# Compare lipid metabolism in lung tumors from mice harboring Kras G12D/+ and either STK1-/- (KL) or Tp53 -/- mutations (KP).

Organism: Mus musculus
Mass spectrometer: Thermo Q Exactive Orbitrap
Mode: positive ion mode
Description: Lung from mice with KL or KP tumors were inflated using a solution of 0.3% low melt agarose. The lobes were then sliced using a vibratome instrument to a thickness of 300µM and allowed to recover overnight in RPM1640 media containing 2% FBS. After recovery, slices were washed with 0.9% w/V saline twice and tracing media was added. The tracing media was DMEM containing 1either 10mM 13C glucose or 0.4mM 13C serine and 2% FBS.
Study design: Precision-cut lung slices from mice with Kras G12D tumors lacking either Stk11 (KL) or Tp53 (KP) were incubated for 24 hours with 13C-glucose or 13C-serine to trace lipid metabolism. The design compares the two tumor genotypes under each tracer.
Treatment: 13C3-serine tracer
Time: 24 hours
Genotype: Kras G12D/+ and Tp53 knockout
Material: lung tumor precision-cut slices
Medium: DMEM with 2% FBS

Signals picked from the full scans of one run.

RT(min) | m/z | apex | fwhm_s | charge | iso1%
12.21 | 1526.150 | 8.6e6 | 13 | 1 | 95
12.22 | 768.588 | 2.2e8 | 5 | 1 | 46
12.22 | 1494.147 | 5.3e7 | 7 | 1 | 95
12.22 | 700.527 | 5.1e7 | 6 | 1 | 42
12.22 | 669.334 | 7.5e6 | 5 | 1 | 38
12.22 | 706.574 | 7.3e6 | 5 | 1 | 49
12.23 | 1484.104 | 3.1e7 | 6 | 1 | 104
12.23 | 774.542 | 2.4e7 | 7 | 1 | 44
12.23 | 553.568 | 6.5e6 | 5 | 1 | 37
12.24 | 1528.166 | 1.9e7 | 5 | 1 | 96
12.24 | 744.590 | 7.2e7 | 6 | 1 | 45
12.24 | 1504.163 | 1.2e7 | 6 | 1 | 75
12.24 | 1451.064 | 1.1e7 | 7 | 1 | 64
12.25 | 760.584 | 1.8e9 | 7 | 1 | 46
12.25 | 1520.162 | 1.1e8 | 5 | 1 | 91
12.25 | 1486.117 | 3.1e7 | 5 | 1 | 72
12.25 | 818.605 | 1.5e7 | 7 | 1 | 60
12.27 | 1478.116 | 6.5e6 | 4 | 1 | 92
12.28 | 726.542 | 2.3e8 | 7 | 1 | 44
12.28 | 718.538 | 9.8e7 | 7 | 1 | 45
12.28 | 702.543 | 2.2e7 | 6 | 1 | 38
12.29 | 1510.120 | 1.0e7 | 6 | 1 | 92
12.29 | 1570.177 | 1.0e7 | 11 | 1 | 92
12.29 | 1476.076 | 5.8e6 | 6 | 1 | 68
12.30 | 750.543 | 1.1e8 | 7 | 1 | 50
12.31 | 540.535 | 2.4e7 | 5 | 1 | 36
12.31 | 1554.182 | 7.6e6 | 6 | 1 | 108
12.32 | 714.618 | 4.0e7 | 14 | 1 | 57
12.32 | 733.621 | 2.2e7 | 5 | 1 | 51
12.32 | 783.637 | 1.9e7 | 6 | 1 | 48
12.32 | 750.590 | 6.8e6 | 10 | - | -
12.33 | 794.605 | 1.5e8 | 5 | 1 | 52
12.35 | 752.559 | 7.1e7 | 5 | 1 | 46
12.36 | 770.605 | 2.7e7 | 6 | 1 | 52
12.36 | 861.668 | 2.1e7 | 5 | 1 | 54
12.36 | 1546.176 | 8.7e6 | 9 | 1 | 94
12.36 | 795.627 | 8.1e6 | 9 | - | -
12.37 | 834.600 | 2.1e8 | 5 | 1 | 52
12.37 | 803.631 | 4.5e7 | 5 | 1 | 47
12.37 | 812.653 | 1.8e7 | 7 | 1 | 60
12.37 | 790.558 | 8.0e6 | 38 | - | -
12.37 | 745.621 | 6.3e6 | 5 | 1 | 50
12.38 | 792.553 | 1.5e8 | 5 | 1 | 50
12.38 | 762.543 | 6.8e6 | 5 | 1 | 43
12.40 | 810.600 | 8.9e8 | 7 | 1 | 51
12.40 | 748.584 | 6.5e7 | 10 | 1 | 44
12.40 | 832.582 | 6.8e6 | 6 | 1 | 52
12.40 | 1544.161 | 6.0e6 | 6 | 1 | 106
12.41 | 1620.194 | 2.1e7 | 5 | 1 | 104
12.42 | 1596.193 | 3.1e7 | 5 | 1 | 106
12.42 | 1578.145 | 1.2e7 | 5 | 1 | 118
12.43 | 721.581 | 6.5e6 | 3 | - | -
12.44 | 1528.168 | 2.5e7 | 5 | 1 | 92
12.45 | 1572.192 | 1.8e7 | 7 | 1 | 90
12.45 | 1536.098 | 1.1e7 | 5 | 1 | 97
12.45 | 627.534 | 6.1e6 | 7 | 1 | 49
12.45 | 786.600 | 7.6e8 | 8 | 1 | 50
12.45 | 768.553 | 3.8e8 | 7 | 1 | 51
12.45 | 1504.168 | 3.1e7 | 5 | 1 | 95
12.45 | 1554.144 | 1.5e7 | 6 | 1 | 101
12.45 | 1486.120 | 8.6e6 | 6 | 1 | 109
12.45 | 1512.096 | 7.0e6 | 6 | 1 | 100
12.46 | 718.574 | 6.8e8 | 6 | 1 | 43
12.46 | 809.653 | 8.1e7 | 8 | 1 | 50
12.46 | 1436.141 | 1.7e7 | 5 | 1 | 88
12.46 | 738.543 | 1.5e7 | 7 | 1 | 49
12.47 | 744.553 | 1.6e8 | 6 | 1 | 48
12.47 | 820.621 | 5.8e6 | 15 | - | -
12.50 | 676.527 | 1.9e7 | 6 | 1 | 43
12.50 | 1507.183 | 8.9e6 | 6 | 1 | 36
12.51 | 1438.153 | 1.2e7 | 6 | 1 | 85
12.51 | 728.559 | 8.3e6 | 7 | 1 | 50
12.53 | 720.589 | 4.6e8 | 6 | 1 | 41
12.53 | 836.616 | 7.1e7 | 6 | 1 | 50
12.53 | 550.628 | 1.4e7 | 10 | 1 | 39
12.53 | 740.558 | 9.4e6 | 8 | 1 | 50
12.54 | 870.754 | 4.4e7 | 24 | 1 | 64
12.54 | 794.569 | 3.0e7 | 6 | 1 | 48
12.54 | 829.678 | 7.7e6 | 5 | 1 | 55
12.55 | 737.585 | 1.9e7 | 5 | 1 | 41
12.56 | 779.631 | 8.0e7 | 6 | 1 | 49
12.56 | 774.600 | 4.9e7 | 7 | 1 | 48
12.56 | 813.769 | 6.1e6 | 14 | 1 | 52
12.58 | 744.589 | 1.2e8 | 6 | 1 | 47
12.58 | 829.647 | 2.4e7 | 6 | 1 | 51
12.58 | 872.760 | 7.7e6 | 24 | - | -
12.59 | 702.543 | 3.3e8 | 6 | 1 | 44
12.59 | 1404.079 | 9.4e6 | 5 | 1 | 89
12.61 | 846.754 | 1.3e8 | 39 | 1 | 57
12.61 | 754.563 | 7.8e6 | 4 | 1 | 27
12.61 | 632.524 | 6.6e6 | 6 | 1 | 38
12.63 | 756.634 | 6.2e6 | 7 | - | -
12.65 | 706.540 | 2.0e7 | 6 | 1 | 51
12.65 | 608.524 | 8.9e6 | 6 | 1 | 37
12.65 | 746.605 | 2.2e8 | 6 | 1 | 45
12.65 | 704.558 | 6.0e7 | 5 | 1 | 44
12.65 | 770.569 | 3.1e7 | 6 | 1 | 49
12.65 | 946.785 | 1.1e7 | 18 | 1 | 71
12.65 | 862.631 | 9.6e6 | 11 | 1 | 52
12.65 | 1342.926 | 6.6e6 | 4 | 1 | 108
12.66 | 663.453 | 2.0e8 | 5 | 1 | 44
12.66 | 812.615 | 1.5e8 | 6 | 1 | 48
12.66 | 680.480 | 1.9e7 | 4 | 1 | 47
12.66 | 818.605 | 1.9e7 | 5 | 1 | 49
12.68 | 759.637 | 1.0e8 | 6 | 1 | 51
12.68 | 776.558 | 9.4e7 | 5 | 1 | 51
12.68 | 797.624 | 2.9e7 | 5 | - | -
12.68 | 755.578 | 2.1e7 | 5 | - | -
12.69 | 548.540 | 2.3e7 | 6 | 1 | 41
12.69 | 683.543 | 1.8e7 | 6 | 1 | 23
12.69 | 567.554 | 7.2e6 | 5 | 1 | 20
12.72 | 682.540 | 3.5e7 | 6 | - | -
12.72 | 566.550 | 1.7e7 | 5 | - | -
12.72 | 762.600 | 6.3e8 | 6 | 1 | 47
12.72 | 720.554 | 1.2e7 | 6 | 1 | 47
12.72 | 784.583 | 9.9e6 | 7 | 1 | 53
12.72 | 824.616 | 8.4e6 | 6 | 1 | 47
12.73 | 794.605 | 6.7e7 | 7 | 1 | 54
12.73 | 1524.194 | 1.3e7 | 5 | 1 | 95
12.74 | 1514.151 | 8.6e6 | 5 | 1 | 98
12.75 | 752.559 | 3.0e8 | 6 | 1 | 48
12.75 | 778.574 | 4.3e7 | 7 | 1 | 47
12.75 | 794.708 | 2.7e7 | 6 | 1 | 47
12.75 | 820.621 | 1.6e7 | 7 | 1 | 59
12.75 | 1504.110 | 8.0e6 | 5 | 1 | 90
12.75 | 774.540 | 6.6e6 | 6 | 1 | 41
12.76 | 800.615 | 9.0e6 | 12 | - | -
12.79 | 728.558 | 3.5e7 | 10 | 1 | 45
12.79 | 658.540 | 3.4e7 | 6 | 1 | 42
12.79 | 770.605 | 1.9e7 | 10 | 1 | 49
12.79 | 822.637 | 1.7e7 | 6 | 1 | 53
12.79 | 558.509 | 9.4e6 | 5 | 1 | 40
12.79 | 732.590 | 7.6e6 | 13 | 1 | 48
12.79 | 523.472 | 2.1e7 | 5 | 1 | 38
12.79 | 581.599 | 9.3e6 | 5 | 1 | 40
12.79 | 599.610 | 8.9e6 | 5 | 1 | 42
12.82 | 785.653 | 1.2e8 | 7 | 1 | 52
12.82 | 796.620 | 8.4e7 | 6 | 1 | 47
12.82 | 634.540 | 2.3e7 | 6 | 1 | 40
12.83 | 754.573 | 1.5e8 | 6 | 1 | 46
12.83 | 772.621 | 2.5e7 | 11 | 1 | 57
12.83 | 697.365 | 1.5e7 | 5 | 1 | 35
12.85 | 788.616 | 5.7e8 | 7 | 1 | 49
12.85 | 1534.177 | 6.1e6 | 5 | 1 | 88
12.86 | 746.569 | 2.1e8 | 6 | 1 | 47
12.86 | 605.550 | 6.2e6 | 7 | 1 | 45
12.86 | 1576.224 | 1.5e7 | 5 | 1 | 80
12.86 | 730.575 | 1.1e7 | 11 | 1 | 47
12.87 | 808.666 | 9.2e6 | 6 | 1 | 73
12.88 | 838.631 | 6.6e7 | 11 | 1 | 54
12.88 | 796.585 | 4.8e7 | 6 | 1 | 49
12.88 | 1599.276 | 8.7e6 | 5 | 1 | 96
12.88 | 769.621 | 8.2e6 | 7 | 1 | 54
12.91 | 811.668 | 8.9e8 | 7 | 1 | 55
12.93 | 833.650 | 1.2e7 | 8 | 1 | 55
12.94 | 568.566 | 8.5e6 | 5 | 1 | 48
12.94 | 780.590 | 6.5e6 | 7 | 1 | 60
12.95 | 761.652 | 9.9e6 | 7 | 1 | 57
12.96 | 584.524 | 2.1e7 | 7 | 1 | 35
12.97 | 549.487 | 2.8e7 | 7 | 1 | 36
12.97 | 831.694 | 2.3e7 | 7 | 1 | 49
12.97 | 972.734 | 6.0e6 | 6 | 1 | 55
12.98 | 828.691 | 7.1e6 | 6 | 1 | 53
12.99 | 848.760 | 2.3e7 | 39 | 1 | 21
12.99 | 773.652 | 1.2e7 | 7 | 1 | 54
12.99 | 772.585 | 1.1e7 | 10 | 1 | 52
13.01 | 658.540 | 4.6e7 | 6 | 1 | 47
13.04 | 787.668 | 1.1e7 | 8 | 1 | 50
13.05 | 814.631 | 8.6e7 | 9 | 1 | 51
13.07 | 970.785 | 5.5e7 | 16 | 1 | 74
13.07 | 799.668 | 3.4e7 | 13 | - | -
13.07 | 837.684 | 1.9e7 | 8 | 1 | 51
13.08 | 776.616 | 7.7e6 | 6 | 1 | 53
13.09 | 920.769 | 3.4e8 | 15 | 1 | 64
13.09 | 634.540 | 9.3e7 | 5 | 1 | 43
13.09 | 870.754 | 6.7e7 | 15 | 1 | 61
13.09 | 617.513 | 2.1e7 | 5 | 1 | 44
13.09 | 599.503 | 1.2e7 | 6 | 1 | 45
13.09 | 925.724 | 1.1e7 | 14 | 1 | 71
13.09 | 704.558 | 8.8e6 | 6 | 1 | 47
13.09 | 639.495 | 6.2e6 | 5 | 1 | 52
13.10 | 822.600 | 6.5e6 | 7 | 1 | 54
13.12 | 746.605 | 2.8e7 | 8 | 1 | 47
13.13 | 644.597 | 5.3e7 | 6 | 1 | 45
13.13 | 864.647 | 1.4e7 | 8 | 1 | 54
13.13 | 626.586 | 3.8e7 | 6 | 1 | 42
13.13 | 684.555 | 2.5e7 | 6 | 1 | 48
13.14 | 610.540 | 1.0e8 | 6 | 1 | 41
13.15 | 575.503 | 5.8e7 | 6 | 1 | 37
13.15 | 615.495 | 8.5e6 | 5 | 1 | 31
13.17 | 840.647 | 1.9e7 | 9 | 1 | 46
13.17 | 800.672 | 1.8e7 | 12 | - | -
13.20 | 748.621 | 2.4e7 | 7 | 1 | 48
13.20 | 802.632 | 8.5e6 | 8 | 1 | 58
13.21 | 565.566 | 1.6e7 | 6 | 1 | 40
13.22 | 730.574 | 6.0e7 | 6 | 1 | 45
13.23 | 780.590 | 2.6e7 | 7 | 1 | 50
13.23 | 643.529 | 7.3e6 | 6 | 1 | 51
13.24 | 660.556 | 4.5e7 | 6 | 1 | 46
13.24 | 772.621 | 9.2e6 | 7 | 1 | 51
